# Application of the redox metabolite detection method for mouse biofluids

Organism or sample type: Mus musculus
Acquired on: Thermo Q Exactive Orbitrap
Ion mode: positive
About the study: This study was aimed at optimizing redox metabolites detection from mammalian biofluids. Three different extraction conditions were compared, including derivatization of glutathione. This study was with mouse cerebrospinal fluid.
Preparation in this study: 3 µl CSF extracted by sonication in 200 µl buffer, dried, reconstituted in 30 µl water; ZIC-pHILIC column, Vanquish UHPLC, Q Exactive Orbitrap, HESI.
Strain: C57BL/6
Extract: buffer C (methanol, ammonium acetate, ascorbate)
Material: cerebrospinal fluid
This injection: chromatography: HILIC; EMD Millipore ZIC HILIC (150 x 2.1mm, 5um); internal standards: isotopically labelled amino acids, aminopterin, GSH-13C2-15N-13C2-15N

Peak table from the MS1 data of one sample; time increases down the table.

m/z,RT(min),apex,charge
192.086,3.36,3.5e4,-
185.153,3.36,2.7e4,-
193.159,3.36,2.3e4,-
336.105,3.36,2.3e4,-
137.025,3.36,1.9e4,-
313.102,3.38,7.2e4,-
189.148,3.38,2.8e4,-
138.055,3.38,2.5e4,-
154.086,3.38,2.0e4,-
405.299,3.38,2.0e4,-
275.258,3.41,3.1e4,-
404.235,3.41,3.0e4,-
144.175,3.41,2.9e4,-
811.755,3.41,2.9e4,-
740.674,3.41,2.8e4,-
760.218,3.41,2.7e4,-
782.720,3.41,2.7e4,-
120.044,3.41,2.5e4,-
229.199,3.41,2.4e4,-
141.139,3.41,2.4e4,-
880.825,3.41,2.3e4,-
654.565,3.41,2.3e4,-
313.248,3.41,2.1e4,-
159.065,3.41,1.9e4,-
166.107,3.41,1.8e4,-
520.436,3.43,4.1e4,-
144.065,3.43,2.9e4,-
752.513,3.43,2.5e4,-
251.070,3.43,2.0e4,-
148.060,3.43,2.0e4,-
278.247,3.43,2.0e4,-
235.154,3.43,1.8e4,-
223.096,3.43,1.7e4,-
116.071,3.46,6.3e4,-
171.185,3.46,4.0e4,-
148.097,3.46,2.7e4,-
780.705,3.46,2.3e4,-
344.891,3.46,2.2e4,-
410.186,3.46,2.2e4,-
853.801,3.48,2.8e4,-
863.785,3.48,2.7e4,-
180.044,3.48,2.5e4,-
629.553,3.48,2.2e4,-
72.081,3.48,2.1e4,-
125.107,3.48,2.0e4,-
164.136,3.48,2.0e4,-
91.054,3.48,1.8e4,-
149.013,3.48,1.7e4,-
175.112,3.51,2.7e4,-
280.162,3.51,2.7e4,-
306.300,3.51,2.6e4,-
708.486,3.53,5.0e4,-
489.360,3.53,3.7e4,-
346.310,3.53,2.9e4,-
186.196,3.53,1.7e4,-
87.044,3.53,1.7e4,-
180.110,3.56,2.3e4,-
835.755,3.56,2.2e4,-
187.133,3.56,1.6e4,-
933.863,3.58,3.4e4,-
766.689,3.58,2.9e4,-
182.009,3.58,1.6e4,-
217.107,3.61,2.7e4,-
890.813,3.61,2.5e4,-
338.341,3.61,2.5e4,-
118.068,3.64,2.6e4,-
213.185,3.64,2.1e4,-
317.149,3.64,1.9e4,-
159.157,3.66,3.5e4,-
99.055,3.66,2.9e4,-
616.477,3.66,2.9e4,-
172.141,3.66,2.8e4,-
238.180,3.66,2.3e4,-
195.138,3.66,2.2e4,-
686.200,3.66,2.2e4,-
872.767,3.66,2.2e4,-
212.164,3.66,1.9e4,-
90.091,3.66,1.9e4,-
177.112,3.69,2.2e4,-
193.159,3.69,2.1e4,-
847.755,3.69,2.0e4,-
550.217,3.69,1.9e4,-
286.103,3.71,8.1e4,-
207.074,3.71,7.5e4,-
834.752,3.71,3.8e4,-
214.253,3.71,3.1e4,-
929.833,3.71,3.0e4,-
821.740,3.71,2.9e4,-
191.128,3.71,2.2e4,-
117.139,3.71,1.9e4,-
126.091,3.71,1.8e4,-
308.279,3.74,3.3e4,-
336.105,3.74,2.9e4,-
197.128,3.74,2.4e4,-
738.658,3.74,2.3e4,-
112.050,3.74,2.2e4,-
288.253,3.74,2.2e4,-
308.085,3.74,2.1e4,-
141.051,3.74,1.9e4,-
361.221,3.74,1.5e4,-
907.847,3.76,3.0e4,-
780.705,3.76,2.5e4,-
370.431,3.76,2.5e4,-
230.175,3.76,2.2e4,-
164.136,3.76,2.0e4,-
416.214,3.76,1.9e4,-
167.154,3.76,1.7e4,-
121.101,3.76,1.6e4,-
100.039,3.79,3.6e4,-
441.162,3.79,3.3e4,-
109.076,3.79,3.0e4,-
752.513,3.79,2.2e4,-
220.198,3.79,2.1e4,-
168.065,3.81,5.1e4,-
556.441,3.81,4.0e4,-
614.482,3.81,3.9e4,-
150.055,3.81,2.5e4,-
155.047,3.81,2.3e4,-
319.284,3.81,2.2e4,-
378.357,3.81,2.0e4,-
186.196,3.81,1.7e4,-
810.751,3.84,3.9e4,-
281.185,3.86,4.8e4,-
171.076,3.86,3.6e4,-
200.201,3.86,3.3e4,-
132.102,3.86,3.0e4,-
123.080,3.86,2.5e4,-
369.351,3.86,2.3e4,-
113.023,3.86,2.1e4,-
806.721,3.86,2.1e4,-
337.143,3.89,2.2e4,-
148.060,3.89,1.9e4,-
301.040,3.91,3.0e4,-
304.899,3.91,2.4e4,-
232.154,3.91,1.8e4,-
279.058,3.94,6.3e4,-
126.055,3.94,3.2e4,-
449.293,3.94,3.1e4,-
600.467,3.94,2.8e4,-
151.061,3.94,2.4e4,-
158.190,3.94,2.4e4,-
125.107,3.94,2.1e4,-
198.112,3.94,2.1e4,-
215.164,3.94,1.9e4,-
372.318,3.94,1.9e4,-
621.438,3.96,3.2e4,-
203.183,3.96,3.0e4,-
154.086,3.96,1.9e4,-
279.180,3.96,1.8e4,-
278.247,3.96,1.7e4,-
157.086,3.96,1.7e4,-
759.220,3.99,2.9e4,-
197.154,3.99,2.6e4,-
685.615,3.99,2.3e4,-
268.190,3.99,1.9e4,-
227.200,3.99,1.8e4,-
665.464,4.01,2.6e4,-
657.584,4.01,2.4e4,-
686.199,4.01,2.2e4,-
118.065,4.01,1.9e4,-
156.065,4.04,4.4e4,-
74.094,4.04,3.1e4,-
464.144,4.04,2.5e4,-
550.217,4.04,2.1e4,-
317.149,4.04,2.1e4,-
239.128,4.04,2.0e4,-
626.534,4.04,1.9e4,-
247.226,4.06,3.1e4,-
738.659,4.06,2.1e4,-
291.252,4.09,3.0e4,-
168.138,4.09,2.5e4,-
122.096,4.09,2.2e4,-
221.138,4.09,1.8e4,-
365.095,4.11,7.9e4,-
99.055,4.11,2.9e4,-
180.110,4.11,2.7e4,-
193.159,4.11,2.5e4,-
336.105,4.11,2.4e4,-
752.512,4.11,2.3e4,-
111.092,4.11,2.3e4,-
269.100,4.11,1.6e4,-
156.948,4.14,2.7e4,-
890.814,4.14,2.4e4,-
294.263,4.14,2.1e4,-
471.104,4.14,1.9e4,-
304.205,4.14,1.9e4,-
490.400,4.14,1.8e4,-
136.062,4.16,6.8e4,-
339.263,4.16,6.5e4,-
191.067,4.16,5.7e4,-
139.018,4.16,4.5e4,-
160.133,4.16,3.8e4,-
846.751,4.16,3.5e4,-
173.119,4.16,3.5e4,-
257.113,4.16,2.8e4,-
203.143,4.16,2.3e4,-
198.112,4.16,2.3e4,-
293.174,4.16,2.1e4,-
166.107,4.16,2.0e4,-
195.138,4.16,1.9e4,-
425.363,4.16,1.8e4,-
126.091,4.16,1.8e4,-
852.796,4.19,4.1e4,-
797.740,4.19,2.8e4,-
181.090,4.19,2.6e4,-
196.126,4.19,2.5e4,-
329.159,4.19,2.3e4,-
188.129,4.19,2.3e4,-
388.341,4.19,2.1e4,-
285.200,4.19,1.9e4,-
185.117,4.21,3.1e4,-
252.107,4.21,2.7e4,-
170.165,4.21,2.0e4,-
346.310,4.24,1.6e4,-
83.060,4.26,7.5e4,-
901.802,4.26,3.7e4,-
157.097,4.26,3.3e4,-
809.739,4.26,3.2e4,-
825.771,4.26,2.9e4,-
933.863,4.26,2.7e4,-
277.179,4.26,2.7e4,-
288.253,4.26,2.1e4,-
275.164,4.26,1.9e4,-
448.991,4.26,1.7e4,-
202.107,4.29,3.5e4,-
142.086,4.29,2.6e4,-
251.070,4.29,2.3e4,-
417.376,4.29,2.3e4,-
479.001,4.31,2.8e4,-
811.755,4.31,2.7e4,-
372.319,4.31,2.4e4,-
157.061,4.31,1.8e4,-
178.972,4.34,3.4e4,-
416.214,4.34,2.0e4,-
242.099,4.36,7.6e4,-
446.975,4.36,7.2e4,-
278.268,4.36,3.0e4,-
865.801,4.36,2.9e4,-
141.139,4.36,2.2e4,-
782.720,4.36,2.0e4,-
127.039,4.39,5.5e4,-
601.522,4.39,3.4e4,-
539.163,4.39,2.2e4,-
338.341,4.39,2.1e4,-
273.253,4.41,2.6e4,-
183.138,4.41,2.2e4,-
300.201,4.41,2.1e4,-
111.055,4.41,2.0e4,-
156.102,4.41,1.9e4,-
130.050,4.44,8.3e4,-
127.075,4.44,3.5e4,-
369.351,4.44,2.3e4,-
235.154,4.44,2.0e4,-
710.627,4.44,1.8e4,-
159.065,4.44,1.8e4,-
550.217,4.44,1.6e4,-
654.565,4.46,2.8e4,-
242.284,4.46,2.7e4,-
225.196,4.46,2.7e4,-
271.092,4.46,2.7e4,-
118.086,4.46,2.3e4,-
686.200,4.46,2.3e4,-
169.086,4.46,2.1e4,-
174.076,4.49,4.5e4,-
157.049,4.49,2.6e4,-
780.705,4.49,2.0e4,-
362.144,4.52,2.6e4,-
126.066,4.52,2.4e4,-
283.165,4.52,2.2e4,-
215.164,4.52,1.9e4,-
358.201,4.54,2.4e4,-
154.086,4.54,2.2e4,-
153.066,4.54,2.0e4,-
187.133,4.54,1.6e4,-
129.104,4.57,7.5e4,-
217.082,4.57,4.3e4,-
212.164,4.57,2.1e4,-
112.039,4.57,2.0e4,-
685.201,4.59,3.7e4,-
291.060,4.59,3.3e4,-
533.387,4.59,3.0e4,-
452.394,4.59,2.5e4,-
166.107,4.59,2.0e4,-
665.465,4.59,2.0e4,-
210.133,4.62,7.6e4,-
364.136,4.62,3.3e4,-
510.311,4.62,2.9e4,-
370.431,4.62,2.9e4,-
217.107,4.62,2.8e4,-
280.162,4.62,2.5e4,-
144.175,4.62,2.3e4,-
496.420,4.62,2.3e4,-
116.070,4.62,2.0e4,-
138.055,4.64,2.9e4,-
227.175,4.64,2.9e4,-
317.149,4.64,2.6e4,-
170.165,4.64,2.3e4,-
304.205,4.64,2.2e4,-
792.705,4.64,2.2e4,-
256.175,4.64,2.0e4,-
75.093,4.64,1.9e4,-
866.812,4.64,1.7e4,-
890.814,4.64,1.7e4,-
128.071,4.67,2.2e4,-
115.063,4.67,2.0e4,-
136.048,4.69,4.5e4,-
218.138,4.69,2.2e4,-
166.072,4.72,5.7e4,-
362.211,4.72,3.1e4,-
118.068,4.72,3.0e4,-
332.005,4.72,2.9e4,-
404.235,4.72,2.8e4,-
416.214,4.72,2.1e4,-
136.076,4.72,1.9e4,-
223.096,4.72,1.6e4,-
448.349,4.74,2.9e4,-
229.086,4.74,2.8e4,-
168.138,4.74,2.7e4,-
99.055,4.74,2.5e4,-
288.253,4.74,2.4e4,-
293.195,4.74,2.2e4,-
186.076,4.74,2.2e4,-
235.154,4.74,1.9e4,-
227.125,4.77,5.2e4,-
236.059,4.77,3.6e4,-
202.034,4.77,3.4e4,-
234.148,4.77,2.5e4,-
156.065,4.77,2.5e4,-
682.596,4.77,2.4e4,-
169.133,4.79,3.3e4,-
268.190,4.79,1.9e4,-
220.199,4.79,1.9e4,-
121.084,4.82,4.7e4,-
79.021,4.82,2.4e4,-
91.054,4.82,1.9e4,-
378.357,4.82,1.8e4,-
621.439,4.84,2.7e4,-
329.159,4.84,2.0e4,-
87.044,4.84,1.9e4,-
193.002,4.84,1.8e4,-
539.163,4.84,1.7e4,-
240.142,4.87,3.5e4,-
158.090,4.87,2.7e4,-
210.050,4.87,2.7e4,-
227.200,4.87,2.5e4,-
198.112,4.87,2.5e4,-
249.206,4.87,2.3e4,-
277.179,4.87,1.7e4,-
483.408,4.87,1.7e4,-
242.222,4.89,4.5e4,-
111.081,4.89,4.4e4,-
140.079,4.89,3.5e4,-
372.318,4.89,2.2e4,-
126.055,4.89,1.9e4,-
410.186,4.89,1.9e4,-
103.054,4.89,1.5e4,-
241.154,4.92,7.3e4,-
201.087,4.92,3.0e4,-
333.299,4.92,2.6e4,-
118.065,4.92,2.4e4,-
319.284,4.92,2.3e4,-
326.146,4.92,1.7e4,-
686.200,4.92,1.7e4,-
436.304,4.92,1.6e4,-
220.077,4.94,7.1e4,-
173.153,4.94,3.7e4,-
229.154,4.94,3.0e4,-
260.069,4.94,2.2e4,-
712.643,4.94,2.1e4,-
199.116,4.94,1.9e4,-
120.089,4.94,1.8e4,-
141.066,4.97,4.6e4,-
122.096,4.97,2.9e4,-
361.221,4.97,2.1e4,-
203.143,4.97,2.1e4,-
289.040,4.99,3.1e4,-
115.075,4.99,2.9e4,-
189.148,4.99,2.5e4,-
417.376,4.99,2.0e4,-
665.465,5.02,2.1e4,-
196.126,5.02,2.1e4,-
136.076,5.02,2.0e4,-
471.104,5.02,2.0e4,-
766.690,5.02,1.7e4,-
185.165,5.04,2.8e4,-
301.139,5.04,2.4e4,-
181.159,5.04,2.3e4,-
425.364,5.04,2.1e4,-
449.293,5.04,2.0e4,-
212.149,5.04,1.9e4,-
710.627,5.04,1.8e4,-
432.105,5.04,1.8e4,-
437.080,5.07,3.4e4,-
137.096,5.07,2.7e4,-
168.946,5.07,2.2e4,-
230.175,5.07,1.8e4,-
74.098,5.09,3.3e4,-
759.220,5.09,2.7e4,-
352.123,5.09,2.7e4,-
138.091,5.09,2.5e4,-
